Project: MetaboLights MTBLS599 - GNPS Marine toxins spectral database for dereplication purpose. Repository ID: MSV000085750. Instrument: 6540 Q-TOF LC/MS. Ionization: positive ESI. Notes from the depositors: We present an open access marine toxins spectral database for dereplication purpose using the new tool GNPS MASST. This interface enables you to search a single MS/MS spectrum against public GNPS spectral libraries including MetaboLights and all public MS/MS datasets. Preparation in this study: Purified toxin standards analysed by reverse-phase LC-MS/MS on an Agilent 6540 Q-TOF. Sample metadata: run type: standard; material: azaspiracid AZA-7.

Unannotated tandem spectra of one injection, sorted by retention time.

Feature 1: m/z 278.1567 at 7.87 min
62.929 68
64.927 25
67.054 40
69.069 37
70.065 26
71.085 44
77.038 24
79.054 28
81.070 40
83.085 28
89.059 100
91.054 23
95.085 37
109.101 30

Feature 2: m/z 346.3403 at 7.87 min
62.929 64
64.927 29
67.054 37
69.070 40
70.065 27
71.085 50
77.038 26
81.069 42
83.085 26
89.059 100
91.054 26
93.070 27
95.085 43
109.100 25

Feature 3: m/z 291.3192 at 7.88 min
62.929 79
64.927 35
67.054 46
69.070 44
70.065 28
71.085 43
77.038 29
81.069 43
83.085 36
85.101 27
89.059 100
93.069 27
95.085 45
109.100 29

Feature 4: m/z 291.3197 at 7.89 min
62.928 81
64.927 29
67.054 35
69.069 38
71.085 56
73.028 22
73.064 27
77.038 26
81.069 46
83.085 22
89.059 100
91.054 29
95.085 45
109.101 21

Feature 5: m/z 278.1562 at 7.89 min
62.929 72
64.927 44
67.054 44
69.069 39
70.065 35
71.085 50
77.038 27
81.069 53
85.101 26
89.059 100
91.054 28
93.069 32
95.085 53
109.100 30

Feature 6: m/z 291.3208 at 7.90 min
62.929 85
64.927 34
67.054 42
69.070 36
70.065 27
71.049 25
71.085 50
81.069 42
83.085 30
87.043 25
89.059 100
91.053 28
95.085 42
109.101 30

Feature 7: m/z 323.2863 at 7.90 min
62.922 73
64.920 32
67.047 38
69.062 37
71.078 41
79.046 23
81.062 41
83.077 28
89.051 100
91.045 23
93.060 22
95.076 46
109.089 24
133.073 23

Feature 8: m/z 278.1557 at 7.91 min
62.929 78
64.927 26
67.054 47
69.069 38
70.065 33
71.049 29
71.085 46
77.038 25
81.069 51
83.085 27
89.059 100
93.069 24
95.085 35
109.101 24

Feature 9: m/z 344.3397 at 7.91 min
62.929 80
64.927 36
67.054 31
69.070 42
70.065 25
71.085 49
73.028 24
77.038 34
81.069 49
83.085 31
89.059 100
91.053 25
95.085 35
109.100 29

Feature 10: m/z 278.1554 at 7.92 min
62.928 72
64.927 29
67.053 42
69.070 45
70.065 25
71.049 23
71.085 51
77.038 31
81.069 43
83.085 24
89.059 100
91.054 30
95.085 46
109.100 27

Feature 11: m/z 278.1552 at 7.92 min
62.929 77
64.927 30
67.054 41
69.069 36
70.065 34
71.049 24
71.085 44
81.069 42
83.085 37
85.100 23
89.059 100
91.053 24
95.085 36
109.100 23

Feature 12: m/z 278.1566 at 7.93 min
62.929 65
64.927 26
67.054 39
69.070 35
70.065 22
71.049 23
71.085 46
77.038 28
79.054 28
81.069 40
83.085 26
89.059 100
91.054 24
95.085 38

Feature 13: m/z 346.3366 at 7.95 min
62.929 89
64.927 33
67.054 38
69.070 46
70.065 31
71.085 53
77.038 31
81.069 42
83.085 32
85.101 27
89.059 100
95.085 41
109.099 34
133.086 29

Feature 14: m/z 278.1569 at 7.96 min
62.929 82
64.927 39
67.054 38
69.070 40
70.065 30
71.085 48
77.038 31
81.069 40
83.085 27
87.044 25
89.059 100
91.054 33
95.085 59
109.100 25

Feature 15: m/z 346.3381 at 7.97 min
62.929 63
64.927 31
67.054 43
69.070 38
71.049 26
71.085 46
77.038 28
81.069 35
83.085 25
85.101 26
89.060 100
91.053 23
95.085 38
109.100 26

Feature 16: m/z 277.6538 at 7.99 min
62.928 75
64.926 37
67.054 41
69.070 45
71.085 48
77.038 25
79.054 26
81.070 38
83.085 30
89.059 100
91.054 23
93.069 23
95.085 41
109.100 29

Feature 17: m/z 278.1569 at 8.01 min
62.929 82
64.927 45
67.054 45
69.070 50
70.066 31
71.085 50
77.038 34
79.054 31
81.069 50
87.044 29
89.059 100
91.054 31
95.085 56
109.101 36

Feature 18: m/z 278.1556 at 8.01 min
62.929 77
64.927 39
67.053 44
69.069 40
70.065 29
71.048 26
71.085 50
77.038 36
81.070 43
83.085 33
89.059 100
91.054 26
93.069 26
95.085 39

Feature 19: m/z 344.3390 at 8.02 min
62.929 100
64.927 40
67.053 47
69.070 42
70.065 40
71.085 58
73.028 28
77.038 27
79.053 36
81.069 49
83.085 35
89.059 92
95.085 49
109.101 26

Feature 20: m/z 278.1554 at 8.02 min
62.929 69
64.927 34
67.054 47
69.069 45
70.065 28
71.085 47
77.038 25
79.053 31
81.069 35
83.084 27
87.044 25
89.059 100
91.053 28
95.085 44

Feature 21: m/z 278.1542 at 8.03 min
62.928 81
64.927 34
67.053 38
69.069 43
70.065 27
71.085 55
77.038 29
81.069 55
83.085 24
89.059 100
91.054 29
93.069 28
95.085 44
109.100 26

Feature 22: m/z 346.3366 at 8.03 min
60.044 29
62.929 92
64.927 33
67.054 56
69.069 48
70.065 27
71.049 30
71.085 50
73.028 27
81.069 40
83.085 36
89.059 100
91.054 31
95.085 39

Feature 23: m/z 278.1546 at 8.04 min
60.044 38
62.928 79
64.927 41
67.054 38
69.070 41
70.065 32
71.085 48
77.038 30
81.070 47
83.085 37
89.059 100
91.054 32
95.085 50
109.100 35

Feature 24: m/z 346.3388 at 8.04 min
60.044 33
62.929 80
64.927 36
67.054 50
69.069 46
70.065 27
71.085 48
77.038 30
81.070 33
83.085 26
89.059 100
91.054 26
95.085 47
109.101 25

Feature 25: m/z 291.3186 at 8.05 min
60.044 48
62.929 90
64.926 36
67.054 48
69.069 43
70.065 35
71.085 46
81.069 50
83.085 37
89.059 100
91.054 30
95.085 50
109.101 31
133.086 27

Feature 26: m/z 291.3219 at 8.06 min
60.044 48
62.929 68
64.927 32
67.054 41
69.069 41
70.065 32
71.049 28
71.085 43
77.038 33
81.069 42
83.085 29
89.059 100
91.054 28
95.085 45

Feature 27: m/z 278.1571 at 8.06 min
60.044 55
62.929 88
64.927 37
67.054 50
69.069 45
70.065 33
71.085 57
79.054 30
81.069 48
83.085 33
89.059 100
91.054 30
93.069 37
95.085 44

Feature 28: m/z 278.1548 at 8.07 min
60.044 53
62.929 66
64.927 32
67.054 39
69.069 38
71.085 40
77.038 24
79.054 26
81.070 34
83.085 26
89.059 100
91.053 26
95.085 30
109.100 28

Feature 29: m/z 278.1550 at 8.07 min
60.044 53
62.929 66
64.926 25
67.053 45
69.069 39
70.064 30
71.049 23
71.085 39
81.069 39
85.101 24
89.059 100
91.054 25
93.069 24
95.085 38

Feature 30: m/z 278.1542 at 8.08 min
60.044 60
62.928 78
64.927 33
67.054 39
69.069 43
70.065 32
71.049 29
71.085 42
73.028 25
81.069 42
83.085 32
89.059 100
91.053 26
95.085 38

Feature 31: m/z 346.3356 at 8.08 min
60.044 54
62.928 77
64.926 29
67.054 39
69.069 39
71.085 40
77.038 29
81.069 35
83.085 27
87.043 27
89.059 100
91.054 32
95.085 41
133.086 24

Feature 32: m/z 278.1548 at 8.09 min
60.044 53
62.928 73
64.927 40
67.054 51
69.069 42
70.065 35
71.085 46
73.028 29
77.038 33
79.054 29
81.069 52
89.059 100
95.085 44
109.100 36

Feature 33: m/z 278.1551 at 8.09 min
60.044 43
62.928 76
64.926 36
67.054 37
69.070 41
70.065 27
71.049 30
71.085 39
81.069 36
83.085 30
89.059 100
91.054 29
95.085 45
109.100 27

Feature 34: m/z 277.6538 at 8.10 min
60.044 45
62.929 86
64.927 42
67.054 48
69.069 38
70.065 29
71.048 29
71.085 43
77.038 29
81.070 48
83.085 32
89.059 100
91.054 30
95.085 42

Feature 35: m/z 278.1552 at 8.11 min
60.044 33
62.928 83
64.927 29
67.054 39
69.069 42
70.065 29
71.085 46
77.038 31
81.069 43
83.085 37
89.059 100
91.054 35
95.085 38
109.100 29

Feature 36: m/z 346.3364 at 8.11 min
60.044 31
62.928 81
64.927 33
67.054 30
69.069 35
70.066 30
71.049 26
71.085 46
77.038 26
81.069 41
83.085 35
89.059 100
95.085 37
109.101 24

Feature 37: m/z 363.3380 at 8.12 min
60.044 31
62.929 74
64.927 33
67.054 48
69.070 37
70.065 31
71.085 54
79.054 23
81.069 40
89.059 100
91.053 27
93.069 27
95.085 41
109.100 25

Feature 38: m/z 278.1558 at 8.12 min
60.045 28
62.928 75
64.927 37
67.054 45
69.070 38
70.065 32
71.085 48
77.038 28
81.070 49
83.085 32
89.059 100
91.053 29
95.085 35
109.100 27

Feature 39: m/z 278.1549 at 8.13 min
60.045 29
62.929 91
64.927 41
67.054 50
69.069 40
70.064 30
71.049 28
71.085 52
77.038 34
81.070 48
83.085 33
89.059 100
95.085 53
109.100 31

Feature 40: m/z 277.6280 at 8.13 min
62.923 79
64.921 34
67.048 41
69.063 48
70.058 28
71.078 51
77.031 28
81.062 39
83.077 27
89.051 100
91.045 28
93.061 26
95.076 50
133.072 25

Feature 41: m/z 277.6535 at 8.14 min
62.929 93
64.927 39
67.054 37
69.069 51
70.065 34
71.085 57
77.038 33
79.054 28
81.069 38
83.085 30
87.043 28
89.059 100
91.054 37
95.085 60

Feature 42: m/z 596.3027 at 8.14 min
62.929 79
64.927 33
67.053 54
69.069 47
70.065 25
71.085 49
73.027 26
81.069 45
83.085 27
87.043 25
89.059 100
91.054 32
95.085 40
109.100 28

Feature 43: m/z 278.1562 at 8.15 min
62.928 82
64.927 44
67.054 45
69.070 46
70.065 29
71.085 50
77.039 35
79.054 31
81.069 49
83.085 31
87.044 27
89.059 100
91.053 30
95.085 47

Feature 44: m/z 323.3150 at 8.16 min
62.929 76
64.927 34
67.054 41
69.070 39
70.064 26
71.085 48
77.038 24
81.069 47
83.085 24
89.059 100
91.054 24
95.085 41
109.101 23
133.086 22

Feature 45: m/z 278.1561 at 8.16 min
62.929 96
64.927 37
67.054 45
69.069 55
70.065 36
71.085 49
73.028 26
81.069 49
83.085 38
87.044 30
89.059 100
91.054 31
95.085 53
133.085 28

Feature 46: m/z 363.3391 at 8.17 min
62.929 82
64.927 32
67.053 49
69.070 37
70.065 34
71.049 25
71.085 49
73.028 26
81.069 48
83.085 33
89.059 100
91.054 29
95.084 40
109.100 28

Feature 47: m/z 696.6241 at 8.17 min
62.922 81
64.921 40
67.048 44
69.063 42
70.059 27
71.042 29
71.078 36
79.046 26
81.062 46
83.077 32
87.035 28
89.051 100
91.045 30
95.075 45

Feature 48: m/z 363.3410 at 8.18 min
62.929 81
64.927 32
67.054 46
69.070 46
70.065 30
71.085 40
77.038 29
81.069 36
83.085 30
89.059 100
91.054 32
95.085 47
109.101 29
133.085 26

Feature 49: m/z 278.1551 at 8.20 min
62.929 92
64.927 29
67.054 56
69.070 52
70.064 29
71.085 39
73.028 29
77.038 28
81.069 50
83.085 28
89.059 100
91.054 33
95.085 50
109.100 29

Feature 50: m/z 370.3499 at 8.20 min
62.929 88
64.926 27
67.054 45
69.070 38
70.065 26
71.085 48
77.038 27
79.054 22
81.069 44
89.059 100
91.054 28
95.085 38
109.100 27
133.085 23

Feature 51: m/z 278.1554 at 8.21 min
62.929 93
64.927 53
67.054 59
69.070 44
70.065 44
71.048 35
71.085 58
77.038 32
81.069 60
83.086 30
89.059 100
91.054 31
95.085 52
109.100 38

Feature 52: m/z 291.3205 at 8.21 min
62.929 91
64.927 40
67.054 52
69.070 61
70.065 31
71.085 44
77.038 28
81.070 51
83.085 30
87.043 28
89.059 100
91.054 29
95.085 50
133.086 30

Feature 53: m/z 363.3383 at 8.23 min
62.929 100
64.927 40
67.053 58
69.070 39
70.065 31
71.049 25
71.085 65
77.038 34
81.069 49
87.044 30
89.059 96
91.054 30
95.085 58
109.100 29

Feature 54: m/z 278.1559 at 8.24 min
62.929 96
64.926 34
67.054 44
69.069 60
70.065 40
71.085 52
77.038 36
79.054 41
81.069 54
83.085 42
89.059 100
91.053 32
95.085 55
109.100 30

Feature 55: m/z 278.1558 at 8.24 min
62.929 87
64.927 44
67.054 46
69.069 46
70.065 36
71.085 42
77.038 29
81.069 44
83.084 34
89.059 100
91.054 28
93.068 26
95.085 43
109.101 32

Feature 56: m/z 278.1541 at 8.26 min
62.928 81
64.927 33
67.054 41
69.070 44
70.065 34
71.086 47
77.038 29
81.070 41
83.084 29
87.043 26
89.059 100
91.054 33
95.085 52
109.101 30

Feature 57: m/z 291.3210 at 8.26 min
62.928 82
64.927 40
67.054 45
69.070 52
70.065 38
71.085 45
77.038 38
81.070 47
83.085 32
87.044 32
89.059 100
91.053 28
95.085 47
109.100 33

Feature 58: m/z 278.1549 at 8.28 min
62.929 100
64.927 39
67.054 48
69.069 36
70.066 32
71.048 27
71.085 53
77.038 34
81.069 40
83.085 28
89.059 95
91.054 33
95.085 42
109.101 28

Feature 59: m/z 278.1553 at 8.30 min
62.928 96
64.927 44
67.054 47
69.069 44
70.065 30
71.085 42
73.028 32
79.054 28
81.070 54
83.085 28
89.059 100
91.054 34
95.085 38
109.101 27

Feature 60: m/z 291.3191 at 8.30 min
62.929 83
64.927 41
67.054 45
69.070 43
70.065 32
71.048 27
71.085 40
77.039 28
81.069 46
83.085 33
89.060 100
91.054 30
95.085 42
109.100 26

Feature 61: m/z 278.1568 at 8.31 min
62.928 100
64.927 40
67.054 42
69.069 42
70.065 24
71.085 38
77.038 29
79.054 29
81.069 47
83.085 38
89.059 86
91.054 26
95.085 36
109.101 27

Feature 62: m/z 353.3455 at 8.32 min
62.929 93
64.927 31
67.054 48
69.069 54
70.065 40
71.085 43
79.054 27
81.069 46
83.085 39
87.044 30
89.059 100
91.053 30
95.085 45
109.100 27

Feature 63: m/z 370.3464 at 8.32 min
62.929 88
64.927 33
67.054 48
69.069 51
70.065 40
71.085 50
77.038 35
81.069 48
83.085 31
87.044 33
89.059 100
91.054 31
95.085 44
109.100 28

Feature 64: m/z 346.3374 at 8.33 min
62.929 86
64.926 37
67.054 39
69.069 40
70.065 28
71.085 48
77.038 31
79.054 29
81.069 38
83.085 35
89.059 100
93.069 27
95.085 46
109.101 32

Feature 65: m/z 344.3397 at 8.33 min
62.928 95
64.927 35
67.054 46
69.070 45
70.065 39
71.050 26
71.085 47
77.038 26
79.054 24
81.069 43
87.043 24
89.060 100
91.053 27
95.085 50

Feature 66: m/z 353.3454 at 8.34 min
62.929 100
64.927 36
67.054 55
69.069 36
70.065 34
71.085 55
73.028 29
77.038 29
81.069 41
89.059 98
91.053 27
95.085 53
109.100 29
133.085 27

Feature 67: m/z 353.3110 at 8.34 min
62.922 87
64.920 39
67.047 56
69.062 55
70.058 30
71.078 50
77.030 30
79.046 27
81.062 50
83.077 31
87.035 27
89.050 100
91.044 36
95.075 41

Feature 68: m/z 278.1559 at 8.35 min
62.929 77
64.927 31
67.054 40
69.070 40
70.065 25
71.086 52
77.038 31
79.054 28
81.069 36
83.085 30
89.059 100
91.054 31
95.085 38
109.101 25

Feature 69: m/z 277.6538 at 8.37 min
62.928 75
64.927 34
67.054 42
69.070 42
70.065 29
71.085 40
77.038 34
81.069 39
83.085 28
87.043 26
89.059 100
95.085 35
109.100 25
133.085 25

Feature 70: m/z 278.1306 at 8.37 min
62.923 100
64.921 42
67.048 45
69.063 50
70.059 36
71.079 42
73.021 27
77.031 31
81.062 44
83.078 33
89.051 100
91.046 28
95.076 48
109.090 28

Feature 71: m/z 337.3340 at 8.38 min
62.928 85
64.927 33
67.054 45
69.069 46
70.065 29
71.049 25
71.085 43
77.038 29
81.069 35
83.085 31
89.059 100
95.085 52
109.100 31
133.086 25

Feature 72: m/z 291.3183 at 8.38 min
62.929 90
64.927 42
67.054 48
69.069 47
70.065 31
71.085 49
77.038 32
79.054 33
81.069 52
83.085 40
89.059 100
91.053 33
95.085 43
109.101 43

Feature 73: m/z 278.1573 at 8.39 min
62.929 88
64.927 37
67.054 46
69.069 41
70.065 29
71.085 47
73.028 26
77.038 28
81.069 48
83.085 33
87.044 32
89.059 100
95.085 44
133.086 28

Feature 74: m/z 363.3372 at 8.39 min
62.928 76
64.927 39
67.054 46
69.070 50
70.065 27
71.085 48
77.038 35
79.054 25
81.069 39
83.085 30
89.059 100
91.054 27
95.085 45
109.100 26

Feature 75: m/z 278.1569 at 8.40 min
62.929 100
64.927 41
67.054 62
69.069 53
70.065 41
71.085 50
73.028 27
79.054 36
81.070 49
83.085 37
89.059 91
93.069 30
95.085 55
109.100 27

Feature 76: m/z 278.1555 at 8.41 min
62.928 80
64.926 33
67.054 52
69.069 37
70.065 34
71.048 32
71.085 41
73.028 29
79.054 29
81.070 50
89.059 100
91.053 34
95.085 48
109.101 34

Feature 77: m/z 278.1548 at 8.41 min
62.928 77
64.927 36
67.054 52
69.070 38
71.085 43
77.038 32
81.069 39
83.085 26
87.043 25
89.059 100
91.054 28
95.085 40
109.100 30
133.086 33

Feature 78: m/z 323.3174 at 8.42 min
62.928 100
64.926 28
67.054 54
69.070 46
70.065 29
71.085 37
77.038 32
81.069 48
85.101 27
89.059 92
91.054 27
95.085 51
109.100 33
133.085 27

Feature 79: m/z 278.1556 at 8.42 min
62.928 81
64.927 39
67.054 50
69.069 46
70.065 31
71.048 30
71.085 50
79.054 33
81.069 38
83.085 34
89.059 100
91.053 33
95.085 50
109.100 30

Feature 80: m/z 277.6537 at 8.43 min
62.929 80
67.054 60
69.070 52
70.065 28
71.085 54
73.028 29
79.054 28
81.069 58
83.085 29
89.059 100
91.054 29
93.069 28
95.085 43
109.100 30

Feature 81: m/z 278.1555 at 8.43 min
62.929 83
64.927 43
67.054 58
69.069 45
70.065 31
71.085 60
77.038 31
81.069 51
83.085 45
87.044 32
89.059 100
91.054 32
95.085 54
109.100 33

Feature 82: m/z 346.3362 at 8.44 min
62.928 100
64.927 38
67.054 49
69.069 54
71.085 45
77.038 31
81.069 49
83.085 39
87.043 31
89.059 88
91.054 31
93.069 31
95.085 46
109.100 32

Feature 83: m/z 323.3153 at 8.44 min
62.929 71
64.927 38
67.054 55
69.069 38
70.066 28
71.049 28
71.085 41
77.038 32
81.069 50
87.043 31
89.059 100
91.053 28
95.085 40
109.100 31

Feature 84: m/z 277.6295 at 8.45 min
62.923 94
64.921 36
67.048 44
69.063 52
70.058 28
71.079 49
81.062 53
83.077 35
85.093 28
87.036 28
89.051 100
91.046 32
95.077 50
109.091 33

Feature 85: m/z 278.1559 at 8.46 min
62.929 99
64.927 37
67.053 48
69.070 50
70.065 33
71.085 56
77.038 33
81.069 46
83.085 41
87.043 28
89.059 100
91.054 29
95.085 54
109.100 30

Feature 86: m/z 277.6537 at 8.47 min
62.929 87
64.926 36
67.054 41
69.069 45
70.065 35
71.049 31
71.086 42
77.038 31
79.054 31
81.070 46
83.085 35
89.059 100
95.085 41
109.100 36

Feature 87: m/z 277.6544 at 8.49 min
62.929 81
64.927 30
67.054 50
69.069 45
70.065 29
71.049 28
71.085 39
77.038 30
79.054 25
81.069 43
83.085 27
87.044 27
89.059 100
95.084 45

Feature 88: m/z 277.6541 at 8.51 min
62.929 97
64.927 41
67.054 55
69.069 48
70.065 27
71.085 46
77.038 25
79.054 34
81.069 48
83.085 30
89.059 100
91.054 34
95.085 45
109.100 32

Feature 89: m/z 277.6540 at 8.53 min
62.929 75
64.927 30
67.054 36
69.069 41
70.065 25
71.085 43
77.038 33
81.070 43
83.085 25
87.043 22
89.059 100
91.054 25
95.085 41
149.022 29

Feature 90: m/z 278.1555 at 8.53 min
62.929 77
64.927 36
67.054 34
69.069 47
71.049 25
71.085 57
81.069 38
83.085 26
87.043 25
89.059 100
91.054 37
95.085 44
109.100 31
149.022 45

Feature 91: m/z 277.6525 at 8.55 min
62.929 84
64.927 34
67.054 38
69.069 37
70.065 26
71.085 43
77.038 28
79.054 26
81.069 38
83.085 25
89.059 100
91.054 26
95.085 40
149.022 57
